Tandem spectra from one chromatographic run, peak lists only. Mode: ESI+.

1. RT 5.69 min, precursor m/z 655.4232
BEGIN PEAKS
653.373	1000
103.076	881
117.090	731
162.125	541
203.121	514
175.134	503
147.102	463
468.203	415
279.183	371
177.118	367
283.181	354
131.069	344
652.513	340
653.883	337
456.286	326
205.142	320
243.116	320
133.084	313
577.369	310
129.089	299
323.717	299
461.245	299
END PEAKS

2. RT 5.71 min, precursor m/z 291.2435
BEGIN PEAKS
157.083	1000
149.132	136
141.103	131
248.236	131
177.110	122
233.857	120
231.215	118
158.088	104
260.917	100
257.206	99
248.941	87
275.202	67
280.982	65
END PEAKS

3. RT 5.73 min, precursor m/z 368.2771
BEGIN PEAKS
368.278	1000
251.069	151
283.106	145
235.045	128
257.145	125
210.977	120
194.946	114
342.889	108
264.881	106
321.014	91
348.864	91
277.098	87
323.851	82
281.174	76
235.069	75
306.895	72
321.116	70
359.880	67
329.887	63
227.087	62
337.834	34
END PEAKS

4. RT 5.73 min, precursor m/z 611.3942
BEGIN PEAKS
609.357	1000
147.099	830
117.087	696
103.074	616
161.116	533
396.909	292
133.089	290
205.147	285
465.823	277
401.835	275
135.103	263
331.889	260
175.137	255
572.772	219
434.949	212
189.149	209
363.797	209
123.117	207
189.081	207
567.826	207
531.361	199
279.130	197
END PEAKS

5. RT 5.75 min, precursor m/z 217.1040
BEGIN PEAKS
217.108	1000
192.953	130
176.094	119
189.047	94
207.027	88
191.066	77
157.084	76
END PEAKS

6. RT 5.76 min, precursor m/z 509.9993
BEGIN PEAKS
507.504	1000
508.003	550
498.500	482
395.985	385
247.003	319
463.211	312
489.991	287
452.085	272
484.216	258
249.165	255
147.103	248
133.086	246
366.793	243
271.156	226
480.473	226
385.104	224
426.825	221
290.172	219
481.348	217
468.301	214
379.355	212
463.300	212
END PEAKS

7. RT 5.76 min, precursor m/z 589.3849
BEGIN PEAKS
117.092	1000
89.060	701
133.085	653
147.104	583
205.147	566
587.639	420
103.076	385
173.105	378
341.226	372
381.212	365
419.375	361
115.074	326
416.028	326
187.112	323
317.196	309
511.288	309
165.099	295
399.220	288
169.083	267
548.492	264
219.051	257
132.108	253
END PEAKS

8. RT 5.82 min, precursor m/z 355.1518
BEGIN PEAKS
355.150	1000
307.138	122
219.056	104
167.076	81
142.937	79
237.068	70
101.072	64
353.244	63
160.950	51
209.073	50
220.062	48
329.146	46
338.868	46
296.295	43
282.268	42
353.143	36
352.896	34
311.171	32
285.147	31
336.244	25
335.161	25
277.088	23
END PEAKS

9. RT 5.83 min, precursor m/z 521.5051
BEGIN PEAKS
507.508	1000
103.074	343
498.999	341
508.000	321
363.681	274
87.078	251
229.034	251
117.089	243
177.112	239
516.590	235
330.979	225
229.917	215
506.293	209
220.130	205
370.974	205
382.305	203
318.702	201
435.837	201
501.256	187
513.441	182
377.878	178
464.291	177
END PEAKS

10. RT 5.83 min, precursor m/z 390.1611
BEGIN PEAKS
367.144	1000
385.148	883
305.190	354
376.152	311
261.167	267
287.182	265
367.697	235
288.184	231
369.876	213
259.168	201
388.228	189
293.204	177
145.089	175
305.309	175
269.259	167
305.055	157
306.209	139
255.887	130
290.195	130
241.148	126
194.132	125
368.156	118
END PEAKS

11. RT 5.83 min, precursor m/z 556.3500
BEGIN PEAKS
556.345	1000
554.337	210
547.529	189
367.301	149
249.901	125
344.985	104
263.133	94
287.205	89
355.271	88
132.105	87
279.184	87
311.213	87
258.889	82
533.998	78
531.310	76
117.088	75
554.377	75
553.834	72
456.136	69
424.104	68
161.119	65
538.951	60
END PEAKS

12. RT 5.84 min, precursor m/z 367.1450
BEGIN PEAKS
367.144	1000
287.190	414
305.201	393
261.172	365
243.161	351
241.148	215
259.158	135
261.211	109
323.201	103
247.072	87
289.201	83
349.140	79
223.142	77
355.041	76
293.855	73
220.096	68
217.156	66
365.292	65
242.151	64
289.223	62
225.155	61
287.289	59
END PEAKS

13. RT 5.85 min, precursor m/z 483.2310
BEGIN PEAKS
483.227	1000
287.185	106
367.134	102
291.026	97
403.278	97
275.854	94
191.062	89
383.240	88
227.130	84
227.073	77
410.137	76
403.340	74
174.046	71
101.061	70
117.092	70
271.015	68
157.088	65
373.215	62
405.855	62
371.208	61
407.865	61
410.088	60
END PEAKS

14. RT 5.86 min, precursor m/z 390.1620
BEGIN PEAKS
367.149	1000
385.152	600
287.193	267
370.892	261
386.155	229
371.855	224
123.120	216
326.876	216
254.246	208
269.180	192
323.080	180
377.653	180
167.043	173
267.230	159
369.174	141
285.175	135
261.184	133
269.230	131
305.203	129
247.151	127
270.172	127
269.827	122
END PEAKS

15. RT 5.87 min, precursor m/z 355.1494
BEGIN PEAKS
355.150	1000
279.970	122
336.919	116
258.890	96
142.939	93
191.054	78
209.069	77
260.101	73
148.063	63
160.953	63
343.294	22
271.025	19
346.990	14
END PEAKS

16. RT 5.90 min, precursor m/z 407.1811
BEGIN PEAKS
367.153	1000
407.186	877
327.884	416
388.893	397
232.941	374
346.897	374
345.098	371
385.166	358
318.873	342
205.014	329
295.872	319
388.311	319
157.079	316
323.209	316
315.850	313
161.052	310
373.916	306
396.225	306
303.159	297
405.158	281
336.819	271
389.896	271
END PEAKS

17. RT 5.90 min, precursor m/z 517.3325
BEGIN PEAKS
517.338	1000
395.486	264
498.491	147
501.935	141
356.872	132
507.434	128
193.058	115
454.950	115
477.839	115
507.494	112
147.106	111
482.274	106
383.145	103
276.992	102
375.196	86
407.790	82
299.011	79
499.238	77
477.239	76
442.998	74
477.288	74
417.116	73
END PEAKS

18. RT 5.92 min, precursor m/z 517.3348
BEGIN PEAKS
517.336	1000
498.489	160
507.496	142
335.964	76
478.003	72
290.223	71
314.850	65
359.869	64
386.472	53
515.348	51
234.908	50
277.084	50
319.015	50
202.108	49
317.158	49
453.981	48
173.009	45
402.852	44
499.186	44
377.461	42
514.337	42
452.486	42
END PEAKS

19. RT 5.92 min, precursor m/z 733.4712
BEGIN PEAKS
733.472	1000
209.107	122
512.255	110
498.716	97
189.115	92
195.126	92
726.844	82
393.194	77
558.800	76
462.026	75
367.099	72
608.756	71
302.876	70
309.279	70
387.303	70
351.130	68
306.937	68
427.838	68
439.276	66
476.783	66
245.144	65
331.210	65
END PEAKS

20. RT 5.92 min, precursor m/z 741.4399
BEGIN PEAKS
741.434	1000
739.468	290
738.460	258
177.121	202
622.739	200
89.067	198
595.414	196
605.400	196
323.046	194
157.085	192
269.187	186
514.967	183
449.815	177
669.381	177
133.099	175
646.260	173
173.124	171
657.650	160
677.953	156
545.081	154
479.332	153
199.098	147
END PEAKS

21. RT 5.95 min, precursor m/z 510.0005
BEGIN PEAKS
507.499	1000
498.495	726
508.000	623
434.767	279
403.396	258
353.342	230
333.881	199
103.077	191
227.195	186
447.470	186
207.058	183
499.001	181
507.667	181
457.316	168
341.912	165
342.914	165
173.007	155
450.252	147
495.358	142
345.179	140
321.928	132
470.997	127
END PEAKS

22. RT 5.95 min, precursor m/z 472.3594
BEGIN PEAKS
157.085	1000
338.265	941
339.270	252
419.824	166
423.386	135
338.299	130
364.796	116
158.090	106
470.345	105
388.199	102
205.922	85
331.220	84
469.786	84
294.924	83
308.887	83
451.334	82
351.373	78
337.109	74
347.186	73
212.994	69
430.835	62
433.275	62
END PEAKS

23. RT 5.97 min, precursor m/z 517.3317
BEGIN PEAKS
517.331	1000
514.370	775
515.372	464
507.510	181
268.853	77
275.163	74
450.107	68
139.148	66
309.287	66
505.682	65
175.024	63
499.040	61
334.836	59
343.929	59
515.292	59
382.845	59
438.277	58
317.160	57
396.479	54
117.093	52
103.075	49
317.210	49
END PEAKS

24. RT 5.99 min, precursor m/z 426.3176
BEGIN PEAKS
322.312	1000
426.321	712
323.316	115
324.323	45
95.088	30
403.232	30
379.358	30
406.167	30
219.057	28
311.187	27
407.274	26
195.125	25
424.160	24
82.075	23
205.145	23
411.169	23
388.157	22
407.866	22
END PEAKS

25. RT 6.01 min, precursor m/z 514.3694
BEGIN PEAKS
514.370	1000
319.141	42
314.159	35
157.104	34
512.395	34
164.102	34
162.115	33
244.071	33
439.219	33
308.130	32
332.216	31
297.362	31
133.083	30
462.863	29
509.497	28
241.952	28
309.273	28
130.052	27
505.781	26
255.235	25
468.253	25
163.111	24
END PEAKS

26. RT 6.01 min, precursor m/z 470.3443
BEGIN PEAKS
470.344	1000
468.291	109
451.129	90
425.715	71
243.979	68
239.199	63
133.091	62
338.270	61
319.120	59
284.157	57
389.180	56
290.894	55
423.736	54
321.652	54
403.022	54
331.212	51
396.996	51
306.367	49
411.832	49
169.103	47
283.175	46
371.860	46
END PEAKS

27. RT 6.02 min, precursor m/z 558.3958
BEGIN PEAKS
558.396	1000
309.282	170
556.399	119
197.088	103
133.084	98
411.709	89
529.994	87
365.187	86
382.833	85
151.093	83
258.988	83
247.182	82
528.040	82
407.691	81
540.429	80
548.538	79
497.507	78
547.450	78
429.187	77
228.199	75
149.050	74
101.062	73
END PEAKS

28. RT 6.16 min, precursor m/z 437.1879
BEGIN PEAKS
437.186	1000
419.179	283
375.238	205
261.174	171
376.243	132
243.163	123
331.214	118
241.152	109
421.217	89
259.159	82
357.237	80
341.262	77
287.191	75
269.179	73
349.225	69
373.234	64
226.155	62
177.121	61
244.168	52
393.261	51
258.997	50
364.215	50
END PEAKS

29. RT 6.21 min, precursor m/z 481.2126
BEGIN PEAKS
481.214	1000
419.268	348
401.253	237
375.245	153
261.172	143
287.184	129
259.155	82
420.280	81
243.162	81
331.213	64
233.070	58
262.127	53
241.136	52
460.715	51
357.238	48
253.217	47
188.069	41
434.208	41
279.184	40
287.145	40
324.239	39
183.105	38
END PEAKS

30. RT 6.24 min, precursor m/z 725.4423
BEGIN PEAKS
725.443	1000
723.431	113
449.230	19
325.276	13
723.529	7
END PEAKS

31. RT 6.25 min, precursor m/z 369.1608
BEGIN PEAKS
157.085	1000
199.093	889
369.165	411
281.173	357
349.232	336
367.250	336
351.143	190
158.088	187
190.950	183
242.106	183
154.932	162
95.092	144
264.130	113
239.128	104
283.255	103
245.105	101
335.294	101
351.277	97
308.876	93
365.228	93
200.046	92
200.095	92
END PEAKS

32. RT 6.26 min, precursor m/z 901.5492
BEGIN PEAKS
901.547	1000
625.332	29
899.527	26
439.178	15
481.224	12
897.586	11
729.389	10
109.101	10
455.266	8
898.592	8
147.104	8
790.876	8
626.330	7
731.439	7
300.184	7
237.081	7
288.948	7
325.277	7
556.283	7
888.529	7
633.124	7
537.117	7
END PEAKS

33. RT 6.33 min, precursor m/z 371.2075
BEGIN PEAKS
371.206	1000
242.109	299
211.090	139
303.234	132
233.069	125
307.105	121
289.092	103
233.112	101
283.267	97
296.162	82
133.108	73
222.090	73
198.088	70
221.098	70
277.094	64
185.127	62
220.097	62
152.987	58
283.167	58
105.071	57
171.029	57
173.128	55
END PEAKS

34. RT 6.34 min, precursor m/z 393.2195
BEGIN PEAKS
393.221	1000
264.122	166
263.082	153
255.118	70
351.132	64
303.218	50
391.236	47
241.200	39
351.184	38
121.093	38
287.046	36
220.091	36
233.100	35
149.023	34
159.113	33
312.175	33
242.112	32
374.171	30
145.049	29
349.201	29
249.071	29
305.236	28
END PEAKS

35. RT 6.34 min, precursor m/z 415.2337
BEGIN PEAKS
415.235	1000
233.102	157
255.115	111
303.232	105
241.196	104
277.125	102
263.080	92
161.063	72
395.158	67
167.067	57
147.117	51
307.112	50
389.845	49
393.724	47
318.688	47
174.076	46
189.038	45
233.076	45
316.115	44
320.897	44
369.674	43
175.965	42
END PEAKS

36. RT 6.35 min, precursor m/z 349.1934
BEGIN PEAKS
349.194	1000
307.104	280
220.095	243
167.064	217
263.079	190
166.090	121
198.081	116
162.133	105
189.042	92
133.103	90
145.052	81
161.131	80
147.110	76
190.049	76
225.204	72
331.267	68
347.197	62
119.092	61
315.206	59
333.125	59
100.989	57
189.171	56
END PEAKS

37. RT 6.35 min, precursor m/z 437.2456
BEGIN PEAKS
437.248	1000
189.050	105
303.231	89
133.086	79
377.149	70
289.091	68
190.047	53
145.102	51
207.051	51
351.138	51
219.052	49
220.096	49
226.899	48
401.164	48
139.109	47
308.157	46
349.900	46
415.231	44
347.151	43
331.889	43
304.236	42
261.872	42
END PEAKS

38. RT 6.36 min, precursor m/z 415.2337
BEGIN PEAKS
415.233	1000
233.105	115
307.103	100
395.163	99
286.133	98
189.042	88
277.128	75
263.080	68
264.119	52
239.075	50
351.141	47
251.076	46
177.068	44
393.217	44
289.099	41
211.084	39
386.029	38
396.156	35
377.159	35
203.179	31
341.307	30
319.996	29
END PEAKS

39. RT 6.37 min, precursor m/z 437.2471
BEGIN PEAKS
437.248	1000
419.177	87
395.166	72
255.120	71
303.232	63
219.053	50
259.211	49
299.141	45
173.138	41
277.096	40
189.083	38
218.100	37
417.199	36
205.067	34
243.081	34
371.301	34
242.108	34
388.988	34
277.003	33
147.117	33
201.041	31
213.166	31
END PEAKS

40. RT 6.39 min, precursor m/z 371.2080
BEGIN PEAKS
371.209	1000
351.134	105
189.073	77
233.065	77
307.111	76
263.075	66
181.048	63
167.068	62
152.055	59
289.098	57
273.050	56
176.072	46
349.195	46
333.181	44
369.156	44
219.058	43
233.101	42
303.234	42
157.086	41
119.087	40
224.974	40
234.113	38
END PEAKS

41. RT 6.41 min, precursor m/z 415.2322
BEGIN PEAKS
415.233	1000
189.074	70
255.115	54
211.092	46
393.729	38
175.151	38
263.083	34
198.078	33
333.128	31
173.131	31
189.046	30
231.058	26
211.120	26
413.231	24
259.212	23
233.097	23
161.132	23
85.032	22
173.155	21
370.313	21
393.218	20
207.122	19
END PEAKS

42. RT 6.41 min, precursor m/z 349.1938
BEGIN PEAKS
349.197	1000
220.097	142
147.115	135
219.056	132
189.077	83
211.090	80
263.076	76
307.105	68
233.895	49
156.052	47
126.041	45
198.085	45
289.094	44
170.108	43
167.068	40
149.022	37
251.079	33
133.099	32
308.136	32
161.133	31
347.192	31
173.134	31
END PEAKS

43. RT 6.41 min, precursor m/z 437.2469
BEGIN PEAKS
437.248	1000
211.090	66
233.100	65
259.201	60
435.260	39
133.097	37
415.232	37
287.164	37
303.238	35
277.123	34
161.131	33
233.068	32
253.911	32
435.676	29
187.145	28
401.166	27
197.026	27
263.090	26
299.141	26
221.154	24
403.315	24
412.311	22
END PEAKS

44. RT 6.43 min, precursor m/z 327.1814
BEGIN PEAKS
327.181	1000
167.067	175
198.081	166
325.233	157
161.131	146
157.021	134
175.029	133
307.102	133
97.065	117
263.081	117
229.033	111
289.185	103
189.076	101
201.038	97
220.069	94
154.055	88
243.171	86
255.234	86
219.052	85
145.051	81
233.085	78
264.075	71
END PEAKS

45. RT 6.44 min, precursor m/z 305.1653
BEGIN PEAKS
305.164	1000
176.067	340
161.134	115
119.086	109
209.066	109
289.162	107
286.242	91
100.987	89
210.077	87
167.064	82
191.056	81
295.105	80
99.986	78
287.254	78
207.045	78
303.123	77
147.118	66
173.044	62
303.223	61
135.038	42
147.193	16
166.028	10
END PEAKS

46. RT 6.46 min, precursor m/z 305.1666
BEGIN PEAKS
193.052	1000
177.127	638
263.110	500
181.161	452
285.041	443
209.192	429
98.105	424
176.067	333
289.165	329
263.076	324
287.163	314
118.997	267
123.116	248
252.968	143
213.037	100
258.901	90
END PEAKS

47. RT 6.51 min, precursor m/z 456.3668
BEGIN PEAKS
306.279	1000
456.368	465
307.285	165
133.085	46
194.141	25
250.215	21
END PEAKS

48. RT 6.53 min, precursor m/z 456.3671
BEGIN PEAKS
306.276	1000
456.365	459
307.281	224
429.828	61
177.113	54
100.094	50
154.073	49
195.117	48
453.807	47
428.834	46
194.160	45
221.138	42
157.087	39
255.231	38
267.236	38
286.135	38
433.191	37
313.272	35
432.228	35
206.960	35
251.125	33
121.063	33
END PEAKS

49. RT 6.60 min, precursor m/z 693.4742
BEGIN PEAKS
693.477	1000
691.461	353
690.455	124
539.458	51
678.014	45
685.417	44
501.717	43
307.268	42
553.268	41
490.793	40
455.336	40
576.315	39
559.288	37
529.498	36
635.280	36
376.395	36
490.750	36
576.664	36
530.604	35
405.205	33
403.781	33
157.086	32
END PEAKS

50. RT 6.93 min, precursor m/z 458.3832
BEGIN PEAKS
308.294	1000
458.384	490
309.297	239
194.138	45
END PEAKS

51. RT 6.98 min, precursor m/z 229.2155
BEGIN PEAKS
89.063	1000
129.128	1000
191.178	990
109.104	933
104.077	895
181.235	857
101.055	724
103.078	724
97.063	676
227.229	638
115.075	514
131.105	486
98.070	466
143.141	419
209.184	248
136.002	162
END PEAKS

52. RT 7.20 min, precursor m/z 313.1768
BEGIN PEAKS
313.175	1000
311.191	105
213.079	90
311.277	53
162.061	40
179.073	38
95.084	36
175.005	33
259.113	33
161.059	32
209.083	31
241.111	29
181.155	28
199.060	26
169.058	24
279.176	23
295.204	22
254.041	10
197.776	8
175.070	6
END PEAKS

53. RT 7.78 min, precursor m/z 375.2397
BEGIN PEAKS
375.241	1000
167.062	304
311.294	247
189.078	226
351.126	218
233.113	193
373.387	180
145.048	134
307.109	119
263.075	106
211.091	102
242.111	100
233.079	79
300.197	78
312.301	69
234.103	62
331.713	61
285.188	59
311.054	58
322.712	56
331.220	52
300.696	49
END PEAKS

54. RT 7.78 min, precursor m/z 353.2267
BEGIN PEAKS
311.295	1000
351.127	872
145.050	506
307.109	470
312.300	408
289.102	392
154.059	363
198.085	346
189.040	336
167.065	333
300.194	327
175.024	310
164.153	307
207.049	294
238.060	271
136.118	261
341.237	251
316.878	245
313.300	222
149.104	219
290.092	216
309.113	206
END PEAKS

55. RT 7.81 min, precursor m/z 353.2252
BEGIN PEAKS
353.229	1000
311.291	475
351.136	223
220.082	221
189.073	210
175.029	198
245.971	187
139.111	186
259.175	146
167.069	138
338.265	135
225.065	130
95.020	124
173.021	123
211.084	123
281.090	112
312.291	109
263.234	99
289.092	97
313.295	92
310.347	90
331.307	83
END PEAKS

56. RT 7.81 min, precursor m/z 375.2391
BEGIN PEAKS
375.238	1000
189.077	566
373.218	368
242.110	291
311.322	194
373.393	156
284.256	145
359.322	143
311.288	135
367.251	133
109.119	130
300.199	130
207.050	125
313.109	123
331.209	118
158.967	115
239.232	105
372.373	104
277.096	89
333.125	87
201.068	84
354.033	56
END PEAKS

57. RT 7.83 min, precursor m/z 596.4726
BEGIN PEAKS
311.294	1000
312.301	470
579.442	470
419.260	168
596.477	131
580.452	120
490.286	119
310.281	117
532.209	113
239.020	110
594.461	106
593.482	103
389.797	100
210.115	96
429.349	95
297.277	88
517.537	85
414.768	83
339.370	81
309.273	78
537.365	78
567.173	73
END PEAKS

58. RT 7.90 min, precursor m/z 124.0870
BEGIN PEAKS
124.086	1000
123.092	113
124.037	73
124.303	27
124.458	25
END PEAKS

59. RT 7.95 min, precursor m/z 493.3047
BEGIN PEAKS
493.303	1000
311.292	629
312.300	217
157.080	180
283.259	176
475.717	169
151.128	168
307.123	164
339.336	149
490.792	139
325.311	137
475.292	137
338.315	136
152.054	127
311.333	125
491.328	117
379.292	115
303.138	107
400.841	100
284.823	98
491.375	88
364.236	85
END PEAKS

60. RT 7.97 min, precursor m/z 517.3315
BEGIN PEAKS
517.335	1000
311.294	691
267.273	118
111.115	115
312.296	110
207.013	95
309.277	87
483.719	86
448.350	84
235.141	73
282.289	70
324.298	68
490.712	67
351.331	52
107.083	51
339.322	51
330.199	50
459.269	48
412.752	47
455.049	47
206.092	42
515.376	41
END PEAKS

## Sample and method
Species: Homo sapiens
MS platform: maXis
Study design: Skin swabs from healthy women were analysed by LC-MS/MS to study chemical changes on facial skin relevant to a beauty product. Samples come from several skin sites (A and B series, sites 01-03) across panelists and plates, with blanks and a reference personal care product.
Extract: ethanol-water 1:1
Clinical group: healthy
Method: C18 reverse phase, ESI positive, maXis
Material: facial skin swab
Project: Shiseido skin samples
